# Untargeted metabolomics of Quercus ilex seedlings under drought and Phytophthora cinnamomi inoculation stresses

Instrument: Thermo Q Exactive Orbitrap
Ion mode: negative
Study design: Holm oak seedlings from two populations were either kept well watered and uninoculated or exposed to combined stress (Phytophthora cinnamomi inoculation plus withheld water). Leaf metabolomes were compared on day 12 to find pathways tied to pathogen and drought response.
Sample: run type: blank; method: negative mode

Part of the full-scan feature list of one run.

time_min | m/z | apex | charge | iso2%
2.57 | 113.025 | 6.1e5 | - | -
2.58 | 100.934 | 2.8e6 | - | -
2.58 | 99.926 | 2.2e5 | - | -
2.60 | 89.024 | 9.5e5 | - | -
2.62 | 112.989 | 1.8e6 | - | -
2.62 | 112.418 | 8.9e5 | - | -
2.62 | 113.024 | 7.0e5 | - | -
2.62 | 101.024 | 6.4e5 | - | -
2.62 | 113.556 | 8.6e5 | - | -
2.63 | 75.009 | 6.6e5 | - | -
2.65 | 100.934 | 3.0e6 | - | -
2.66 | 117.929 | 2.1e6 | - | -
2.66 | 140.986 | 4.2e5 | - | -
2.66 | 113.554 | 3.7e5 | - | -
2.67 | 96.519 | 1.7e5 | - | -
2.69 | 99.926 | 2.7e5 | - | -
2.69 | 112.418 | 7.8e5 | - | -
2.69 | 113.557 | 7.4e5 | - | -
2.71 | 100.934 | 3.3e6 | - | -
2.71 | 144.923 | 1.3e6 | - | -
2.71 | 236.930 | 3.2e5 | - | -
2.72 | 113.556 | 8.4e5 | - | -
2.72 | 89.024 | 9.4e5 | - | -
2.72 | 118.927 | 5.3e5 | - | -
2.73 | 113.556 | 1.0e6 | - | -
2.73 | 112.419 | 1.0e6 | - | -
2.73 | 97.423 | 2.0e5 | - | -
2.73 | 96.519 | 1.9e5 | - | -
2.74 | 113.555 | 6.9e5 | - | -
2.74 | 112.421 | 6.5e5 | - | -
2.75 | 96.960 | 1.5e6 | - | -
2.76 | 118.927 | 5.1e5 | - | -
2.76 | 112.419 | 1.0e6 | - | -
2.76 | 99.926 | 2.6e5 | - | -
2.77 | 153.019 | 2.1e6 | - | -
2.77 | 97.424 | 1.7e5 | - | -
2.77 | 113.554 | 3.3e5 | - | -
2.79 | 100.934 | 3.4e6 | - | -
2.79 | 113.555 | 7.7e5 | - | -
2.79 | 102.957 | 4.4e5 | - | -
2.79 | 89.024 | 1.0e6 | - | -
2.79 | 75.009 | 6.7e5 | - | -
2.80 | 112.420 | 8.0e5 | - | -
2.80 | 98.974 | 5.8e5 | - | -
2.80 | 118.927 | 4.9e5 | - | -
2.81 | 99.926 | 3.0e5 | - | -
2.82 | 112.421 | 2.2e5 | - | -
2.83 | 100.934 | 3.2e6 | - | -
2.83 | 113.025 | 5.3e5 | - | -
2.84 | 118.927 | 5.0e5 | - | -
2.84 | 89.024 | 9.4e5 | - | -
2.84 | 101.024 | 7.0e5 | - | -
2.85 | 100.934 | 3.0e6 | - | -
2.86 | 236.930 | 3.4e5 | - | -
2.86 | 75.009 | 5.6e5 | - | -
2.88 | 115.920 | 7.1e5 | - | -
2.88 | 98.974 | 5.4e5 | - | -
2.88 | 113.558 | 3.9e5 | - | -
2.88 | 99.009 | 1.9e5 | - | -
2.88 | 117.929 | 2.1e6 | - | -
2.88 | 89.024 | 1.0e6 | - | -
2.88 | 109.029 | 8.8e5 | - | -
2.88 | 75.009 | 6.0e5 | - | -
2.88 | 353.896 | 2.5e5 | - | -
2.90 | 100.934 | 3.1e6 | - | -
2.90 | 99.009 | 2.1e5 | - | -
2.91 | 144.923 | 1.3e6 | - | -
2.91 | 117.929 | 2.0e6 | - | -
2.92 | 98.974 | 5.8e5 | - | -
2.93 | 100.934 | 3.2e6 | - | -
2.93 | 89.024 | 9.6e5 | - | -
2.93 | 112.420 | 8.6e5 | - | -
2.93 | 97.423 | 1.8e5 | - | -
2.93 | 113.555 | 6.5e5 | - | -
2.93 | 96.520 | 1.6e5 | - | -
2.95 | 75.009 | 6.5e5 | - | -
2.95 | 118.927 | 5.3e5 | - | -
2.96 | 113.556 | 8.8e5 | - | -
2.96 | 112.418 | 7.3e5 | - | -
2.96 | 89.024 | 9.5e5 | - | -
2.97 | 96.966 | 3.9e5 | - | -
2.99 | 118.927 | 5.0e5 | - | -
2.99 | 112.421 | 2.2e5 | - | -
3.00 | 112.990 | 1.7e6 | - | -
3.01 | 117.929 | 2.0e6 | - | -
3.01 | 134.895 | 1.3e6 | - | -
3.01 | 113.556 | 7.8e5 | - | -
3.01 | 113.024 | 6.9e5 | - | -
3.02 | 89.024 | 9.1e5 | - | -
3.02 | 75.009 | 5.5e5 | - | -
3.02 | 112.995 | 2.3e5 | - | -
3.02 | 112.989 | 1.7e6 | - | -
3.02 | 134.895 | 1.0e6 | - | -
3.04 | 112.420 | 7.9e5 | - | -
3.04 | 118.927 | 5.3e5 | - | -
3.04 | 96.966 | 3.9e5 | - | -
3.05 | 117.929 | 2.1e6 | - | -
3.06 | 89.024 | 9.3e5 | - | -
3.08 | 112.419 | 1.1e6 | - | -
3.08 | 96.520 | 2.4e5 | - | -
3.09 | 98.974 | 6.9e5 | - | -
3.09 | 96.966 | 3.8e5 | - | -
3.10 | 113.555 | 6.7e5 | - | -
3.10 | 112.420 | 7.2e5 | - | -
3.12 | 118.927 | 4.8e5 | - | -
3.14 | 96.960 | 1.9e6 | - | -
3.14 | 97.423 | 2.2e5 | - | -
3.14 | 100.934 | 3.2e6 | - | -
3.14 | 89.024 | 1.0e6 | - | -
3.14 | 113.556 | 9.6e5 | - | -
3.14 | 112.419 | 9.5e5 | - | -
3.14 | 96.519 | 2.0e5 | - | -
3.16 | 96.960 | 1.8e6 | - | -
3.16 | 97.423 | 1.6e5 | - | -
3.17 | 75.009 | 6.1e5 | - | -
3.18 | 117.929 | 2.0e6 | - | -
3.18 | 112.982 | 2.0e6 | - | -
3.18 | 118.927 | 5.3e5 | - | -
3.19 | 112.419 | 7.2e5 | - | -
3.20 | 115.920 | 6.8e5 | - | -
3.21 | 112.982 | 2.8e6 | - | -
3.21 | 117.929 | 2.0e6 | - | -
3.21 | 112.990 | 1.7e6 | - | -
3.21 | 109.029 | 8.4e5 | - | -
3.21 | 118.927 | 5.5e5 | - | -
3.22 | 113.556 | 6.3e5 | - | -
3.23 | 75.009 | 6.3e5 | - | -
3.23 | 99.926 | 2.7e5 | - | -
3.25 | 144.923 | 1.5e6 | - | -
3.25 | 75.009 | 6.7e5 | - | -
3.25 | 98.974 | 5.9e5 | - | -
3.26 | 144.924 | 1.1e6 | - | -
3.28 | 145.931 | 1.8e6 | - | -
3.28 | 113.556 | 7.2e5 | - | -
3.28 | 112.419 | 7.0e5 | - | -
3.28 | 118.927 | 4.9e5 | - | -
3.29 | 89.024 | 9.6e5 | - | -
3.29 | 113.554 | 3.7e5 | - | -
3.30 | 117.929 | 2.1e6 | - | -
3.30 | 233.931 | 5.5e5 | - | -
3.31 | 112.420 | 7.4e5 | - | -
3.32 | 89.024 | 9.8e5 | - | -
3.32 | 118.927 | 5.1e5 | - | -
3.32 | 99.009 | 1.9e5 | - | -
3.33 | 75.009 | 5.4e5 | - | -
3.34 | 100.934 | 3.3e6 | - | -
3.34 | 113.555 | 4.6e5 | - | -
3.34 | 112.420 | 4.3e5 | - | -
3.36 | 100.933 | 3.3e6 | - | -
3.38 | 89.024 | 9.9e5 | - | -
3.38 | 100.934 | 3.2e6 | - | -
3.38 | 113.556 | 9.1e5 | - | -
3.39 | 112.982 | 2.2e6 | - | -
3.39 | 341.850 | 2.1e5 | - | -
3.40 | 87.009 | 5.5e5 | - | -
3.41 | 117.929 | 2.0e6 | - | -
3.41 | 112.419 | 8.9e5 | - | -
3.41 | 113.556 | 8.0e5 | - | -
3.41 | 99.009 | 2.2e5 | - | -
3.42 | 98.974 | 5.4e5 | - | -
3.42 | 118.927 | 5.3e5 | - | -
3.43 | 113.554 | 2.5e5 | - | -
3.43 | 187.098 | 1.7e5 | - | -
3.44 | 89.024 | 9.8e5 | - | -
3.45 | 117.929 | 1.9e6 | - | -
3.46 | 75.009 | 6.2e5 | - | -
3.46 | 112.420 | 6.1e5 | - | -
3.46 | 99.009 | 1.7e5 | - | -
3.47 | 113.557 | 4.7e5 | - | -
3.48 | 99.926 | 2.8e5 | - | -
3.48 | 75.009 | 6.6e5 | - | -
3.49 | 129.056 | 1.9e5 | - | -
3.49 | 89.024 | 9.4e5 | - | -
3.50 | 102.957 | 5.1e5 | - | -
3.51 | 96.960 | 1.1e6 | - | -
3.51 | 118.927 | 5.7e5 | - | -
3.52 | 89.024 | 9.7e5 | - | -
3.52 | 101.024 | 7.6e5 | - | -
3.53 | 96.966 | 3.8e5 | - | -
3.54 | 96.975 | 1.5e5 | - | -
3.55 | 112.418 | 5.3e5 | - | -
3.55 | 113.557 | 5.3e5 | - | -
3.55 | 113.570 | 1.7e5 | - | -
3.55 | 112.990 | 2.0e6 | - | -
3.55 | 113.024 | 6.9e5 | - | -
3.55 | 112.945 | 3.3e5 | - | -
3.55 | 112.404 | 1.6e5 | - | -
3.56 | 75.009 | 6.1e5 | - | -
3.56 | 602.062 | 2.2e5 | 2 | -
3.56 | 96.966 | 3.2e5 | - | -
3.58 | 112.982 | 3.0e6 | - | -
3.58 | 144.923 | 1.3e6 | - | -
3.61 | 404.874 | 1.8e5 | - | -
3.62 | 89.024 | 9.8e5 | - | -
3.62 | 75.009 | 5.7e5 | - | -
3.62 | 118.927 | 5.4e5 | - | -
3.62 | 112.419 | 4.7e5 | - | -
3.63 | 102.957 | 5.8e5 | - | -
3.63 | 115.920 | 8.3e5 | - | -
3.65 | 89.024 | 9.6e5 | - | -
3.66 | 117.929 | 2.1e6 | - | -
3.66 | 144.923 | 1.3e6 | - | -
3.67 | 112.417 | 4.1e5 | - | -
3.68 | 140.986 | 4.3e5 | - | -
3.68 | 118.927 | 5.5e5 | - | -
3.68 | 113.555 | 2.6e5 | - | -
3.68 | 112.420 | 2.6e5 | - | -
3.69 | 99.009 | 2.5e5 | - | -
3.70 | 144.923 | 1.3e6 | - | -
3.71 | 117.929 | 2.1e6 | - | -
3.71 | 89.024 | 9.0e5 | - | -
3.73 | 112.417 | 3.4e5 | - | -
3.75 | 112.990 | 1.9e6 | - | -
3.76 | 117.929 | 2.0e6 | - | -
3.77 | 75.009 | 5.7e5 | - | -
3.77 | 113.555 | 2.8e5 | - | -
3.77 | 117.929 | 2.1e6 | - | -
3.77 | 118.927 | 6.1e5 | - | -
3.77 | 112.972 | 1.6e5 | - | -
3.78 | 89.024 | 9.0e5 | - | -
3.80 | 115.920 | 9.0e5 | - | -
3.80 | 112.418 | 5.3e5 | - | -
3.81 | 144.923 | 1.3e6 | - | -
3.81 | 75.009 | 5.8e5 | - | -
3.81 | 118.927 | 5.6e5 | - | -
3.82 | 113.556 | 6.4e5 | - | -
3.82 | 112.420 | 6.2e5 | - | -
3.83 | 89.024 | 9.4e5 | - | -
3.83 | 113.559 | 1.8e5 | - | -
3.85 | 112.419 | 5.6e5 | - | -
3.86 | 117.929 | 2.2e6 | - | -
3.86 | 144.923 | 1.4e6 | - | -
3.86 | 118.927 | 5.9e5 | - | -
3.87 | 112.420 | 5.6e5 | - | -
3.88 | 113.556 | 7.8e5 | - | -
3.89 | 266.905 | 2.0e5 | - | -
3.91 | 117.929 | 2.3e6 | - | -
3.91 | 118.927 | 5.7e5 | - | -
3.91 | 113.556 | 9.8e5 | - | -
3.91 | 112.419 | 9.7e5 | - | -
3.92 | 113.571 | 1.6e5 | - | -
3.92 | 109.029 | 8.4e5 | - | -
3.93 | 113.555 | 7.3e5 | - | -
3.94 | 118.927 | 5.8e5 | - | -
3.94 | 165.960 | 2.1e5 | - | -
3.95 | 112.419 | 8.8e5 | - | -
3.96 | 145.050 | 3.0e5 | - | -
3.96 | 89.024 | 1.0e6 | - | -
3.97 | 117.929 | 2.1e6 | - | -
3.98 | 75.009 | 6.0e5 | - | -
3.99 | 144.923 | 1.4e6 | - | -
4.00 | 112.420 | 8.4e5 | - | -
4.00 | 118.927 | 5.2e5 | - | -
4.01 | 99.926 | 3.3e5 | - | -
4.01 | 99.009 | 2.5e5 | - | -
4.02 | 101.024 | 7.3e5 | - | -
4.02 | 75.009 | 6.2e5 | - | -
4.04 | 102.957 | 6.0e5 | - | -
4.05 | 112.420 | 9.6e5 | - | -
4.06 | 289.072 | 5.6e5 | 1 | -
4.06 | 113.557 | 9.8e5 | - | -
4.06 | 118.927 | 5.0e5 | - | -
4.08 | 96.960 | 9.6e5 | - | -
4.08 | 102.957 | 6.4e5 | - | -
4.09 | 89.024 | 9.1e5 | - | -
4.10 | 117.929 | 2.2e6 | - | -
4.11 | 118.927 | 5.6e5 | - | -
4.11 | 112.404 | 1.6e5 | - | -
4.13 | 89.024 | 9.2e5 | - | -
4.14 | 115.920 | 1.0e6 | - | -
4.15 | 113.555 | 8.8e5 | - | -
4.16 | 144.923 | 1.5e6 | - | -
4.16 | 112.418 | 8.1e5 | - | -
4.16 | 75.009 | 5.7e5 | - | -
4.16 | 112.990 | 2.0e6 | - | -
4.17 | 99.926 | 3.3e5 | - | -
4.18 | 89.024 | 9.5e5 | - | -
4.19 | 117.929 | 2.3e6 | - | -
4.19 | 96.960 | 8.6e5 | - | -
4.19 | 113.571 | 1.7e5 | - | -
4.20 | 96.966 | 2.7e5 | - | -
4.21 | 110.976 | 1.1e6 | - | -
4.21 | 112.419 | 9.7e5 | - | -
4.22 | 113.556 | 1.0e6 | - | -
4.22 | 75.009 | 5.3e5 | - | -
4.24 | 112.420 | 8.3e5 | - | -
4.25 | 89.024 | 9.3e5 | - | -
4.25 | 75.009 | 5.4e5 | - | -
4.26 | 130.944 | 1.6e6 | - | -
4.26 | 144.923 | 1.4e6 | - | -
4.26 | 110.976 | 1.2e6 | - | -
4.26 | 118.927 | 6.0e5 | - | -
4.27 | 101.934 | 7.4e5 | 1 | -
4.28 | 99.926 | 3.4e5 | - | -
4.28 | 112.418 | 6.8e5 | - | -
4.29 | 75.009 | 5.6e5 | - | -
4.29 | 118.927 | 6.2e5 | - | -
4.29 | 96.966 | 2.8e5 | - | -
4.30 | 112.990 | 2.0e6 | - | -
4.32 | 118.927 | 5.4e5 | - | -
4.34 | 113.012 | 1.9e5 | - | -
4.35 | 112.418 | 6.5e5 | - | -
4.35 | 99.926 | 3.7e5 | - | -
4.36 | 113.556 | 9.2e5 | - | -
4.36 | 89.024 | 9.5e5 | - | -
4.36 | 112.419 | 9.5e5 | - | -
4.37 | 118.927 | 6.4e5 | - | -
4.37 | 117.929 | 2.2e6 | - | -
4.37 | 101.941 | 1.7e5 | - | -
4.38 | 112.421 | 3.7e5 | - | -
4.38 | 130.944 | 1.7e6 | - | -
4.39 | 113.571 | 1.6e5 | - | -
4.39 | 112.405 | 1.6e5 | - | -
4.40 | 130.944 | 1.8e6 | - | -
4.42 | 113.558 | 1.8e5 | - | -
4.43 | 113.555 | 6.7e5 | - | -
4.43 | 112.420 | 6.3e5 | - | -
4.43 | 117.929 | 2.2e6 | - | -
4.43 | 144.923 | 1.5e6 | - | -
4.45 | 89.024 | 8.9e5 | - | -
4.46 | 130.944 | 1.9e6 | - | -
4.46 | 96.966 | 2.9e5 | - | -
4.46 | 144.923 | 1.5e6 | - | -
4.47 | 117.929 | 2.2e6 | - | -
4.47 | 102.957 | 7.4e5 | - | -
4.48 | 112.419 | 8.0e5 | - | -
4.48 | 99.926 | 3.5e5 | - | -
4.49 | 172.098 | 3.9e5 | - | -
4.49 | 130.944 | 1.9e6 | - | -
4.51 | 89.024 | 8.8e5 | - | -
4.52 | 113.554 | 3.0e5 | - | -
4.52 | 112.418 | 6.3e5 | - | -
4.54 | 117.929 | 2.4e6 | - | -
4.54 | 165.019 | 3.6e5 | - | -
4.54 | 96.967 | 3.0e5 | - | -
4.54 | 113.557 | 7.1e5 | - | -
4.55 | 130.944 | 2.0e6 | - | -
4.55 | 89.024 | 1.0e6 | - | -
4.57 | 75.009 | 5.5e5 | - | -
4.57 | 99.926 | 3.6e5 | - | -
4.58 | 113.556 | 1.0e6 | - | -
4.58 | 112.419 | 1.0e6 | - | -
4.59 | 130.944 | 2.2e6 | - | -
4.60 | 118.927 | 6.1e5 | - | -
4.62 | 130.944 | 2.2e6 | - | -
4.62 | 118.927 | 5.9e5 | - | -
4.62 | 112.420 | 4.8e5 | - | -
4.63 | 102.957 | 7.9e5 | - | -
4.63 | 110.976 | 1.5e6 | - | -
4.63 | 89.024 | 9.4e5 | - | -
4.64 | 113.024 | 7.4e5 | - | -
4.65 | 112.972 | 2.1e5 | - | -
4.65 | 112.946 | 3.1e5 | - | -
4.65 | 112.819 | 1.7e5 | - | -
4.66 | 113.556 | 1.1e6 | - | -
4.66 | 112.419 | 1.1e6 | - | -
4.69 | 110.976 | 1.5e6 | - | -
4.69 | 116.933 | 1.6e5 | - | -
4.69 | 113.557 | 7.1e5 | - | -
4.71 | 75.009 | 5.7e5 | - | -
4.72 | 117.929 | 2.3e6 | - | -
4.73 | 101.934 | 1.0e6 | - | -
4.73 | 113.556 | 9.2e5 | - | -
4.73 | 112.419 | 8.9e5 | - | -
4.74 | 159.066 | 1.8e5 | - | -
4.74 | 78.959 | 3.4e6 | - | -
4.75 | 112.418 | 7.4e5 | - | -
4.76 | 130.944 | 2.5e6 | - | -
4.76 | 113.555 | 7.2e5 | - | -
4.76 | 118.927 | 5.8e5 | - | -
4.76 | 144.924 | 1.5e6 | - | -
4.77 | 140.986 | 4.1e5 | - | -
4.78 | 112.404 | 1.6e5 | - | -
4.78 | 144.923 | 1.7e6 | - | -
4.79 | 96.973 | 5.5e5 | - | -
4.80 | 112.418 | 8.3e5 | - | -
4.80 | 99.926 | 3.9e5 | - | -
4.80 | 117.929 | 2.4e6 | - | -
4.80 | 113.555 | 8.0e5 | - | -
4.80 | 75.009 | 5.3e5 | - | -
4.81 | 146.961 | 1.9e5 | - | -
4.82 | 130.944 | 2.5e6 | - | -
4.82 | 112.422 | 1.6e5 | - | -
4.84 | 113.557 | 9.9e5 | - | -
4.84 | 102.957 | 8.0e5 | - | -
4.84 | 144.923 | 1.7e6 | - | -
4.86 | 130.944 | 2.6e6 | - | -
4.89 | 75.009 | 5.7e5 | - | -
4.89 | 112.419 | 8.7e5 | - | -
4.91 | 117.929 | 2.4e6 | - | -
4.92 | 89.024 | 1.1e6 | - | -
4.92 | 112.420 | 6.4e5 | - | -
4.92 | 147.030 | 5.2e5 | - | -
4.93 | 113.555 | 1.1e6 | - | -
4.93 | 144.923 | 1.7e6 | - | -
4.94 | 130.944 | 2.8e6 | - | -
4.94 | 131.071 | 1.0e6 | - | -
4.94 | 112.418 | 6.9e5 | - | -
4.95 | 199.059 | 1.8e5 | - | -
4.96 | 117.929 | 2.4e6 | - | -
